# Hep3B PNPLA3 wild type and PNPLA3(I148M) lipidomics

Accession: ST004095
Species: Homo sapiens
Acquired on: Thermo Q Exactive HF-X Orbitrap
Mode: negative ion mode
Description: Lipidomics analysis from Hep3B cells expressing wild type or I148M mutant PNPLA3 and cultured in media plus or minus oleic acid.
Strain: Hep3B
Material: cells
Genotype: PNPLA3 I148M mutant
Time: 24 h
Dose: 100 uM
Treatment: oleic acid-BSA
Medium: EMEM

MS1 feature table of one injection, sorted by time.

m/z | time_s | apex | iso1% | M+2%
939.604 | 858 | 5.8e4 | - | -
211.097 | 858 | 4.2e4 | - | -
818.574 | 859 | 2.5e5 | 82 | -
969.586 | 859 | 1.6e5 | 34 | -
783.574 | 859 | 1.1e5 | - | -
965.641 | 859 | 9.5e4 | - | -
935.658 | 859 | 6.4e4 | - | -
888.574 | 860 | 1.8e5 | 56 | -
994.599 | 860 | 1.7e5 | 66 | -
806.633 | 860 | 9.4e4 | - | -
962.566 | 861 | 2.3e5 | 56 | -
875.582 | 861 | 1.2e5 | - | -
800.627 | 861 | 1.8e5 | 73 | -
832.533 | 861 | 1.4e5 | - | -
968.522 | 861 | 1.1e5 | - | -
832.168 | 861 | 8.3e4 | - | -
723.498 | 861 | 5.6e4 | - | -
902.602 | 862 | 2.7e5 | - | -
972.602 | 862 | 7.6e4 | - | -
874.579 | 863 | 3.2e5 | - | -
906.547 | 863 | 2.8e5 | 52 | -
988.580 | 863 | 1.9e5 | - | -
776.844 | 863 | 1.7e5 | - | -
1626.167 | 863 | 1.3e5 | - | -
537.525 | 863 | 7.1e4 | - | -
1542.147 | 864 | 3.3e5 | 80 | 48
900.531 | 864 | 2.8e5 | 55 | -
923.647 | 864 | 2.7e5 | 53 | -
1646.231 | 864 | 2.3e5 | 96 | 58
884.558 | 864 | 1.8e5 | 74 | -
1673.248 | 864 | 1.5e5 | - | -
770.162 | 864 | 1.1e5 | - | -
850.598 | 864 | 8.3e4 | - | -
799.607 | 865 | 2.8e5 | - | -
1620.213 | 865 | 2.4e5 | 88 | 43
795.638 | 865 | 2.2e5 | 59 | -
848.594 | 865 | 1.3e5 | - | -
916.571 | 865 | 1.2e5 | - | -
208.152 | 865 | 1.0e5 | - | -
910.643 | 866 | 1.2e5 | - | -
839.657 | 866 | 1.1e5 | - | -
313.239 | 866 | 6.8e4 | - | -
1555.216 | 867 | 1.7e5 | 102 | -
1138.746 | 867 | 1.4e5 | - | -
1507.151 | 867 | 1.1e5 | - | -
481.332 | 868 | 2.2e5 | - | -
796.568 | 868 | 1.8e5 | - | -
807.555 | 868 | 1.4e5 | - | -
1627.169 | 868 | 1.2e5 | - | -
751.526 | 868 | 2.4e5 | - | -
739.660 | 868 | 1.8e5 | - | -
862.636 | 868 | 1.6e5 | - | -
1601.152 | 868 | 1.5e5 | - | -
744.197 | 869 | 3.2e5 | 46 | -
726.646 | 869 | 3.0e5 | - | -
1512.097 | 869 | 2.6e5 | 102 | 57
776.558 | 869 | 2.5e5 | 64 | -
852.658 | 869 | 2.5e5 | - | -
612.558 | 869 | 2.2e5 | 45 | -
745.936 | 869 | 1.9e5 | - | -
942.499 | 869 | 1.5e5 | - | -
1029.873 | 869 | 1.5e5 | - | -
917.614 | 869 | 1.4e5 | - | -
790.557 | 869 | 1.4e5 | - | -
473.282 | 869 | 1.3e5 | - | -
1506.146 | 869 | 1.3e5 | - | -
825.647 | 869 | 1.2e5 | - | -
302.829 | 869 | 1.1e5 | - | -
833.051 | 869 | 9.2e4 | - | -
828.516 | 870 | 2.6e5 | 53 | -
832.701 | 870 | 2.2e5 | - | -
963.568 | 870 | 1.3e5 | - | -
778.567 | 871 | 1.7e5 | - | -
694.600 | 871 | 1.6e5 | - | -
1600.151 | 871 | 1.6e5 | - | -
888.574 | 872 | 1.5e5 | 61 | -
1335.851 | 872 | 1.2e5 | - | -
743.601 | 872 | 1.0e5 | - | -
829.597 | 872 | 9.9e4 | - | -
208.157 | 872 | 6.6e4 | - | -
207.088 | 872 | 5.5e4 | - | -
948.517 | 873 | 1.4e5 | - | -
910.581 | 873 | 7.3e4 | - | -
916.571 | 874 | 1.1e5 | - | -
1149.772 | 874 | 8.9e4 | - | -
1262.760 | 874 | 8.5e4 | 87 | -
810.529 | 874 | 7.3e4 | - | -
760.514 | 874 | 6.2e4 | - | -
611.564 | 875 | 1.2e5 | - | -
206.972 | 875 | 1.1e5 | - | -
865.576 | 875 | 1.0e5 | - | -
968.582 | 875 | 3.3e5 | 56 | -
1030.552 | 875 | 1.0e5 | 59 | -
800.614 | 875 | 7.9e4 | - | -
872.619 | 875 | 4.3e4 | - | -
832.682 | 876 | 1.2e5 | - | -
946.587 | 876 | 1.0e5 | - | -
995.601 | 876 | 8.3e4 | - | -
898.580 | 876 | 6.7e4 | - | -
840.570 | 876 | 5.3e4 | - | -
972.603 | 876 | 4.7e4 | - | -
854.592 | 876 | 4.2e4 | - | -
846.601 | 877 | 2.5e5 | 49 | -
742.539 | 877 | 1.4e5 | - | -
917.576 | 877 | 5.2e4 | - | -
884.565 | 877 | 4.7e4 | - | -
1056.568 | 877 | 3.8e4 | - | -
766.539 | 878 | 7.6e4 | - | -
868.606 | 878 | 7.2e4 | - | -
1062.585 | 878 | 5.7e4 | 71 | -
242.995 | 878 | 4.2e4 | - | -
667.514 | 878 | 3.7e4 | - | -
1036.570 | 879 | 1.4e5 | - | -
906.546 | 879 | 7.2e4 | 54 | -
723.498 | 879 | 5.2e4 | - | -
984.558 | 879 | 5.1e4 | - | -
674.485 | 879 | 5.1e4 | - | -
1098.540 | 879 | 4.9e4 | - | -
248.952 | 879 | 4.5e4 | - | -
1452.891 | 879 | 4.2e4 | 110 | -
779.564 | 879 | 4.1e4 | - | -
764.559 | 880 | 1.9e5 | 53 | -
864.574 | 880 | 1.5e5 | - | -
786.529 | 880 | 7.3e4 | - | -
1104.557 | 880 | 6.7e4 | - | -
708.614 | 880 | 5.1e4 | - | -
1014.576 | 880 | 4.2e4 | - | -
862.558 | 882 | 2.0e5 | 53 | -
826.639 | 882 | 1.5e5 | 48 | 21
832.533 | 882 | 8.2e4 | - | -
679.552 | 882 | 7.6e4 | - | -
892.607 | 882 | 5.9e4 | - | -
924.528 | 882 | 5.5e4 | - | -
841.624 | 882 | 5.2e4 | - | -
650.573 | 882 | 4.4e4 | - | -
897.632 | 883 | 1.8e5 | 54 | -
1164.762 | 883 | 1.7e5 | 73 | 34
344.979 | 883 | 7.4e4 | - | -
930.546 | 883 | 7.2e4 | 45 | -
872.565 | 883 | 5.8e4 | - | -
852.658 | 883 | 4.7e4 | - | -
1178.778 | 883 | 4.4e4 | - | -
736.574 | 883 | 1.1e5 | 65 | 26
359.071 | 883 | 4.5e4 | - | -
756.555 | 883 | 4.0e4 | - | -
1423.829 | 884 | 1.9e5 | 110 | 44
1397.853 | 884 | 7.8e4 | 71 | -
1309.834 | 884 | 7.7e4 | 91 | 36
668.584 | 884 | 7.2e4 | - | -
214.522 | 884 | 7.0e4 | - | -
658.478 | 884 | 4.0e4 | - | -
882.623 | 885 | 1.6e5 | - | -
769.622 | 885 | 8.9e4 | 50 | -
1407.871 | 885 | 5.5e4 | 71 | -
1322.328 | 885 | 4.5e4 | 96 | 73
624.557 | 886 | 1.3e5 | 50 | -
777.548 | 886 | 4.2e4 | - | -
1509.924 | 886 | 3.7e4 | - | -
965.620 | 887 | 4.9e4 | 65 | -
1249.816 | 887 | 4.0e4 | - | -
952.620 | 887 | 3.9e4 | 46 | -
1032.721 | 888 | 1.5e5 | 59 | -
692.545 | 888 | 1.1e5 | 41 | -
883.627 | 888 | 1.0e5 | - | -
1166.527 | 888 | 3.8e4 | - | -
732.555 | 889 | 1.3e5 | 55 | 18
612.558 | 889 | 7.2e4 | 57 | -
680.546 | 889 | 6.3e4 | 29 | -
886.645 | 889 | 4.8e4 | - | -
876.624 | 890 | 3.6e4 | - | -
314.112 | 891 | 3.9e4 | - | -
275.076 | 891 | 3.6e4 | - | -
884.639 | 892 | 3.0e5 | 53 | -
300.096 | 892 | 9.5e4 | - | -
1219.804 | 894 | 1.6e5 | 73 | 37
778.575 | 894 | 1.4e5 | 62 | -
1095.853 | 895 | 2.6e5 | 65 | 30
1168.751 | 895 | 1.9e5 | 67 | 48
204.940 | 895 | 7.5e4 | - | -
1308.736 | 895 | 7.5e4 | 62 | -
1173.801 | 895 | 7.3e4 | 82 | -
829.597 | 895 | 7.1e4 | - | -
1262.737 | 895 | 6.2e4 | 103 | 46
218.878 | 895 | 5.8e4 | - | -
1075.885 | 895 | 5.5e4 | 69 | -
685.506 | 895 | 4.5e4 | 56 | -
1314.751 | 896 | 2.1e5 | 75 | 33
777.634 | 896 | 1.9e5 | 54 | -
222.878 | 896 | 1.5e5 | - | -
676.589 | 896 | 1.4e5 | 35 | -
649.514 | 896 | 1.2e5 | 47 | -
407.169 | 896 | 1.0e5 | 23 | -
859.587 | 896 | 8.8e4 | 71 | 27
219.878 | 896 | 8.8e4 | - | -
1382.739 | 896 | 8.7e4 | 74 | 31
216.879 | 896 | 7.0e4 | - | -
221.878 | 896 | 6.7e4 | - | -
232.931 | 896 | 6.1e4 | - | -
1196.771 | 896 | 5.7e4 | - | -
595.325 | 896 | 5.5e4 | - | -
866.589 | 896 | 5.4e4 | 51 | -
1330.719 | 896 | 5.2e4 | 120 | -
839.618 | 896 | 4.8e4 | - | -
1214.798 | 896 | 3.5e4 | - | -
811.582 | 897 | 1.1e5 | 54 | -
220.877 | 897 | 8.7e4 | - | -
224.880 | 897 | 5.6e4 | - | -
811.533 | 897 | 3.7e4 | - | -
230.931 | 898 | 5.3e4 | - | -
629.443 | 898 | 4.6e4 | - | -
1236.737 | 898 | 4.4e4 | - | -
202.939 | 898 | 4.2e4 | - | -
657.475 | 899 | 8.0e4 | - | -
774.588 | 899 | 4.9e4 | - | -
875.686 | 900 | 1.3e5 | 54 | 14
1006.704 | 900 | 6.8e4 | 67 | -
1044.857 | 900 | 3.8e4 | - | -
805.644 | 901 | 2.0e5 | - | -
840.658 | 901 | 1.1e5 | 47 | -
782.571 | 901 | 6.2e4 | 54 | -
872.683 | 902 | 1.1e5 | 68 | 28
821.611 | 902 | 3.9e4 | - | -
784.644 | 902 | 3.6e4 | - | -
912.651 | 903 | 8.7e4 | - | -
866.630 | 903 | 5.8e4 | 57 | -
1482.905 | 904 | 1.2e5 | 89 | 41
806.647 | 904 | 8.3e4 | - | -
778.561 | 904 | 5.8e4 | - | -
1381.857 | 904 | 3.2e5 | 82 | 51
1161.735 | 904 | 7.3e4 | 69 | -
783.638 | 904 | 6.8e4 | - | -
1492.925 | 904 | 4.0e4 | - | -
911.648 | 905 | 1.7e5 | - | -
1449.845 | 905 | 7.6e4 | 60 | 47
870.564 | 905 | 6.0e4 | 52 | -
751.516 | 906 | 6.9e4 | 35 | -
979.635 | 906 | 4.6e4 | - | -
794.615 | 907 | 6.2e4 | 55 | -
1194.774 | 908 | 1.6e5 | 77 | 47
650.573 | 908 | 8.6e4 | 37 | -
1193.790 | 908 | 6.5e4 | - | -
1279.825 | 908 | 5.6e4 | 84 | -
727.631 | 908 | 5.0e4 | - | -
680.620 | 908 | 3.7e4 | - | -
473.282 | 909 | 1.3e5 | - | -
1142.733 | 909 | 1.1e5 | 59 | 52
692.584 | 909 | 9.7e4 | 43 | -
243.160 | 909 | 4.8e4 | - | -
1106.755 | 910 | 2.8e5 | 68 | 25
1204.793 | 910 | 2.1e5 | 68 | 31
499.435 | 910 | 1.6e5 | 48 | -
1288.736 | 910 | 1.6e5 | 86 | 35
1356.724 | 910 | 8.1e4 | 52 | -
852.574 | 910 | 6.8e4 | - | -
1236.721 | 910 | 6.5e4 | 74 | 40
269.212 | 910 | 6.2e4 | - | -
1282.717 | 910 | 5.7e4 | 48 | -
1008.901 | 910 | 4.7e4 | - | -
488.894 | 910 | 4.5e4 | - | -
556.881 | 910 | 4.2e4 | - | -
1304.706 | 910 | 3.7e4 | 85 | -
497.458 | 910 | 3.7e4 | - | -
327.254 | 910 | 3.6e4 | - | -
613.505 | 910 | 3.6e4 | - | -
232.986 | 911 | 3.3e5 | - | -
439.416 | 911 | 2.8e5 | - | -
683.528 | 911 | 2.4e5 | 39 | -
527.467 | 911 | 2.0e5 | - | -
277.145 | 911 | 1.2e5 | - | -
397.368 | 911 | 1.2e5 | 29 | -
440.889 | 911 | 1.1e5 | - | -
745.562 | 911 | 1.1e5 | - | -
283.264 | 911 | 8.9e4 | - | -
313.238 | 911 | 8.4e4 | - | -
579.572 | 911 | 7.5e4 | - | -
249.036 | 911 | 7.1e4 | - | -
210.884 | 911 | 6.9e4 | - | -
715.552 | 911 | 6.8e4 | - | -
250.109 | 911 | 6.8e4 | - | -
409.311 | 911 | 5.9e4 | - | -
629.492 | 911 | 5.6e4 | - | -
513.451 | 911 | 5.5e4 | - | -
255.233 | 911 | 5.3e4 | - | -
465.431 | 911 | 4.7e4 | - | -
212.881 | 911 | 4.7e4 | - | -
238.932 | 911 | 4.6e4 | - | -
1234.042 | 911 | 4.6e4 | - | -
541.483 | 911 | 4.6e4 | - | -
313.275 | 911 | 4.6e4 | - | -
249.149 | 911 | 4.0e4 | - | -
436.949 | 911 | 3.9e4 | - | -
229.181 | 911 | 3.9e4 | - | -
540.508 | 911 | 3.8e4 | - | -
265.148 | 911 | 3.6e4 | - | -
229.906 | 911 | 3.6e4 | - | -
423.421 | 911 | 3.6e4 | - | -
701.584 | 912 | 2.3e5 | - | -
523.509 | 912 | 2.0e5 | 46 | -
581.527 | 912 | 1.9e5 | 43 | 47
304.914 | 912 | 1.8e5 | - | -
468.450 | 912 | 1.7e5 | 24 | -
1260.058 | 912 | 1.5e5 | 81 | 39
754.576 | 912 | 1.3e5 | 52 | -
236.105 | 912 | 1.2e5 | - | -
511.473 | 912 | 1.0e5 | 34 | -
551.541 | 912 | 1.0e5 | 43 | -
565.557 | 912 | 9.6e4 | - | -
248.948 | 912 | 9.2e4 | - | -
339.200 | 912 | 9.1e4 | - | -
203.060 | 912 | 8.8e4 | - | -
239.092 | 912 | 6.9e4 | - | -
315.254 | 912 | 5.5e4 | - | -
650.868 | 912 | 5.5e4 | - | -
508.876 | 912 | 5.5e4 | - | -
369.337 | 912 | 5.2e4 | - | -
334.997 | 912 | 4.6e4 | - | -
462.323 | 912 | 4.6e4 | - | -
220.146 | 912 | 4.4e4 | - | -
521.494 | 912 | 4.3e4 | - | -
228.963 | 912 | 4.3e4 | - | -
285.244 | 912 | 4.0e4 | - | -
484.445 | 912 | 3.7e4 | - | -
326.187 | 912 | 3.6e4 | - | -
682.528 | 913 | 1.6e5 | - | -
673.482 | 913 | 1.2e5 | - | -
297.153 | 913 | 9.2e4 | - | -
204.970 | 913 | 9.1e4 | - | -
297.243 | 913 | 8.8e4 | - | -
420.906 | 913 | 6.0e4 | - | -
485.420 | 913 | 5.9e4 | - | -
468.897 | 913 | 5.7e4 | - | -
814.642 | 913 | 5.7e4 | - | -
474.286 | 913 | 5.6e4 | - | -
536.884 | 913 | 5.2e4 | - | -
593.588 | 913 | 5.1e4 | - | -
328.904 | 913 | 5.0e4 | - | -
285.207 | 913 | 4.6e4 | - | -
402.985 | 913 | 4.6e4 | - | -
567.536 | 913 | 4.5e4 | - | -
398.912 | 913 | 4.5e4 | - | -
466.900 | 913 | 4.4e4 | - | -
550.865 | 913 | 4.4e4 | - | -
257.176 | 913 | 4.0e4 | - | -
481.332 | 914 | 2.6e5 | 46 | -
446.906 | 914 | 2.5e5 | - | -
311.169 | 914 | 2.1e5 | 31 | -
425.400 | 914 | 1.8e5 | 34 | -
708.548 | 914 | 1.7e5 | - | -
537.525 | 914 | 1.6e5 | 40 | -
294.952 | 914 | 1.5e5 | - | -
514.893 | 914 | 1.4e5 | - | -
710.650 | 914 | 1.2e5 | 27 | -
765.570 | 914 | 1.2e5 | 49 | -
411.384 | 914 | 1.1e5 | 33 | -
288.937 | 914 | 9.8e4 | - | -
395.389 | 914 | 9.1e4 | - | -
582.880 | 914 | 9.0e4 | - | -
332.922 | 914 | 8.5e4 | - | -
299.259 | 914 | 7.4e4 | - | -
400.909 | 914 | 7.3e4 | - | -
440.419 | 914 | 7.2e4 | - | -
757.647 | 914 | 7.0e4 | - | -
404.929 | 914 | 6.9e4 | - | -
267.010 | 914 | 6.6e4 | - | -
383.353 | 914 | 6.3e4 | - | -
336.942 | 914 | 6.3e4 | - | -
372.901 | 914 | 6.2e4 | - | -
285.909 | 914 | 5.9e4 | - | -
797.412 | 914 | 5.9e4 | - | -
394.892 | 914 | 5.9e4 | - | -
493.463 | 914 | 5.2e4 | - | -
309.171 | 914 | 5.2e4 | - | -
482.877 | 914 | 5.1e4 | - | -
457.388 | 914 | 5.1e4 | - | -
329.233 | 914 | 5.1e4 | - | -
455.411 | 914 | 5.0e4 | - | -
306.919 | 914 | 4.9e4 | - | -
414.889 | 914 | 4.8e4 | - | -
257.212 | 914 | 4.3e4 | - | -
576.864 | 914 | 4.1e4 | - | -
302.830 | 914 | 3.6e4 | - | -
509.494 | 914 | 3.2e5 | 39 | -
228.905 | 914 | 3.0e5 | - | -
264.934 | 914 | 2.2e5 | - | -
452.923 | 914 | 2.0e5 | - | -
520.910 | 914 | 2.0e5 | - | -
743.595 | 914 | 1.7e5 | 46 | -
368.961 | 914 | 1.5e5 | - | -
555.499 | 914 | 1.4e5 | 49 | -
362.941 | 914 | 1.4e5 | - | -
702.587 | 914 | 1.4e5 | 24 | -
1314.066 | 914 | 1.2e5 | 80 | 37
221.154 | 914 | 1.1e5 | - | -
666.514 | 914 | 9.9e4 | - | -
856.610 | 914 | 9.0e4 | - | -
300.974 | 914 | 9.0e4 | - | -
1395.871 | 914 | 8.5e4 | 78 | -
611.563 | 914 | 8.1e4 | - | -
748.619 | 914 | 7.8e4 | - | -
846.669 | 914 | 7.5e4 | - | -
